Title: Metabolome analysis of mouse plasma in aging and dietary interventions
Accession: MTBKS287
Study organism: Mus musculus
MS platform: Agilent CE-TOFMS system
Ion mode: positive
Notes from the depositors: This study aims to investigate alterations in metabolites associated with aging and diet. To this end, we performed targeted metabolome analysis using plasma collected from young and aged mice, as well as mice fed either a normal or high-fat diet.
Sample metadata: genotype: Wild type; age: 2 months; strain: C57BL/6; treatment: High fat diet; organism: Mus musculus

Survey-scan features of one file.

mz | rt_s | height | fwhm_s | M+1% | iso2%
425.213 | 243 | 6.5e3 | 14 | - | -
385.291 | 243 | 2.8e3 | 37 | - | -
201.112 | 243 | 2.2e3 | 12 | - | -
66.362 | 244 | 6.1e3 | 4 | - | -
107.073 | 244 | 3.7e3 | 10 | - | -
162.996 | 244 | 3.4e3 | 11 | - | -
101.009 | 244 | 2.6e3 | 24 | - | -
83.149 | 246 | 2.6e3 | 11 | - | -
162.991 | 247 | 4.1e3 | 31 | - | -
66.710 | 247 | 3.9e3 | 6 | - | -
153.031 | 248 | 7.0e3 | 10 | - | -
66.898 | 249 | 3.4e3 | 9 | - | -
161.059 | 251 | 3.3e3 | 132 | - | -
385.298 | 253 | 2.4e3 | 5 | - | -
67.408 | 253 | 2.4e3 | 7 | - | -
267.228 | 253 | 2.4e3 | 18 | - | -
369.301 | 254 | 4.7e3 | 141 | - | -
93.092 | 255 | 4.7e3 | 7 | - | -
67.342 | 255 | 2.6e3 | 7 | - | -
68.997 | 256 | 5.1e3 | 5 | - | -
64.844 | 256 | 2.2e3 | 5 | - | -
68.020 | 257 | 4.2e3 | 11 | - | -
66.719 | 257 | 4.1e3 | 7 | - | -
67.200 | 257 | 3.0e3 | 4 | - | -
64.020 | 257 | 2.9e3 | 14 | - | -
97.212 | 257 | 2.4e3 | 8 | - | -
65.996 | 257 | 8.8e3 | 11 | - | -
116.996 | 257 | 4.2e3 | 11 | - | -
66.973 | 257 | 3.0e3 | 6 | - | -
162.995 | 259 | 3.8e3 | 25 | - | -
87.080 | 259 | 2.7e3 | 31 | - | -
107.073 | 260 | 3.6e3 | 9 | - | -
93.089 | 261 | 4.5e3 | 9 | - | -
66.319 | 263 | 6.6e3 | 7 | - | -
135.024 | 263 | 3.1e3 | 4 | - | -
425.220 | 263 | 6.3e3 | 9 | - | -
107.069 | 263 | 3.6e3 | 5 | - | -
66.610 | 264 | 4.5e3 | 5 | - | -
66.465 | 265 | 5.4e3 | 5 | - | -
67.021 | 265 | 3.1e3 | 14 | - | -
203.078 | 266 | 2.6e3 | 249 | - | -
64.976 | 266 | 2.5e3 | 5 | - | -
153.031 | 267 | 6.8e3 | 7 | - | -
129.033 | 269 | 8.0e3 | 15 | - | -
66.653 | 269 | 4.4e3 | 6 | - | -
116.986 | 269 | 3.9e3 | 10 | - | -
68.022 | 269 | 3.9e3 | 7 | - | -
84.961 | 269 | 2.6e3 | 61 | - | -
93.091 | 269 | 5.1e3 | 20 | - | -
66.521 | 269 | 5.1e3 | 7 | - | -
66.714 | 269 | 4.0e3 | 8 | - | -
66.024 | 270 | 8.6e3 | 5 | - | -
66.559 | 270 | 5.0e3 | 5 | - | -
66.230 | 271 | 8.2e3 | 7 | - | -
377.330 | 272 | 3.3e3 | 337 | - | -
68.996 | 273 | 5.5e3 | 27 | - | -
67.026 | 273 | 3.3e3 | 9 | - | -
66.893 | 274 | 3.4e3 | 7 | - | -
107.073 | 275 | 3.7e3 | 11 | - | -
135.024 | 275 | 3.0e3 | 3 | - | -
67.456 | 276 | 2.4e3 | 7 | - | -
66.860 | 277 | 3.5e3 | 7 | - | -
162.991 | 278 | 4.2e3 | 15 | - | -
67.238 | 278 | 2.7e3 | 7 | - | -
297.239 | 278 | 2.7e3 | 14 | 25 | -
116.997 | 279 | 4.8e3 | 7 | - | -
164.985 | 279 | 3.2e3 | 51 | - | -
385.299 | 279 | 2.3e3 | 8 | 34 | -
97.212 | 279 | 2.3e3 | 10 | - | -
66.254 | 279 | 8.1e3 | 5 | - | -
93.052 | 281 | 5.4e3 | 60 | - | -
65.991 | 283 | 9.0e3 | 5 | - | -
93.088 | 285 | 4.5e3 | 5 | - | -
87.084 | 286 | 2.3e3 | 4 | - | -
66.568 | 287 | 4.8e3 | 4 | - | -
165.014 | 287 | 2.7e3 | 51 | - | -
116.986 | 287 | 4.2e3 | 8 | - | -
68.022 | 287 | 4.1e3 | 6 | - | -
182.033 | 287 | 3.2e3 | 152 | - | -
68.068 | 287 | 2.8e3 | 7 | - | -
153.036 | 288 | 6.8e3 | 40 | - | -
162.995 | 288 | 3.4e3 | 17 | - | -
297.239 | 288 | 2.8e3 | 7 | - | -
67.025 | 289 | 3.2e3 | 5 | - | -
107.069 | 289 | 3.1e3 | 5 | - | -
101.013 | 289 | 2.3e3 | 5 | - | -
64.905 | 289 | 2.3e3 | 5 | - | -
116.996 | 289 | 4.2e3 | 7 | - | -
107.072 | 289 | 3.8e3 | 13 | - | -
135.028 | 289 | 3.1e3 | 29 | - | -
97.202 | 290 | 2.3e3 | 7 | - | -
64.937 | 291 | 2.3e3 | 7 | - | -
66.249 | 291 | 7.4e3 | 5 | - | -
66.672 | 292 | 4.2e3 | 9 | - | -
68.017 | 293 | 3.9e3 | 8 | - | -
67.408 | 293 | 2.4e3 | 5 | - | -
66.441 | 293 | 5.5e3 | 9 | - | -
93.092 | 293 | 4.9e3 | 15 | - | -
68.024 | 294 | 3.8e3 | 5 | - | -
116.986 | 295 | 4.2e3 | 7 | - | -
